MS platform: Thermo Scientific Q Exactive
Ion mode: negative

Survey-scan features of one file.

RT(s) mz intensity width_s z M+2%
1034 546.962 1.9e5 4 - -
1034 635.963 4.2e5 17 - -
1034 651.937 3.5e5 5 - -
1034 741.003 3.4e5 5 - -
1034 528.932 3.2e5 5 - -
1034 647.943 2.9e5 6 - -
1034 183.014 2.8e5 37 - -
1034 602.977 2.5e5 10 - -
1034 643.979 2.5e5 4 - -
1034 758.968 2.4e5 6 2 -
1034 236.065 2.3e5 9 - -
1034 741.983 2.0e5 5 - -
1034 404.998 1.9e5 4 - -
1034 655.959 1.8e5 14 - -
1034 307.998 1.7e5 7 - -
1034 546.974 1.7e5 6 - -
1034 410.722 1.5e5 25 - -
1035 553.960 2.9e5 12 - -
1035 918.979 2.6e5 11 - -
1035 630.931 2.3e5 3 - -
1035 156.998 2.1e5 4 - -
1035 722.950 2.0e5 4 - -
1035 764.940 1.9e5 7 - -
1035 729.946 1.9e5 6 - -
1035 517.453 1.8e5 6 - -
1035 492.006 1.7e5 11 - -
1035 138.988 1.6e5 7 - -
1035 248.997 3.6e5 15 - -
1035 942.941 2.9e5 4 - -
1035 573.956 2.8e5 8 - -
1035 124.002 2.6e5 20 - -
1035 645.960 2.1e5 6 - -
1035 860.938 2.0e5 10 - -
1035 799.970 1.9e5 6 - -
1035 411.253 1.7e5 25 - -
1035 149.055 1.2e5 8 - -
1036 197.049 2.1e5 7 - -
1036 541.979 1.6e5 9 - -
1036 144.975 1.4e5 8 - -
1037 700.955 3.6e5 8 - -
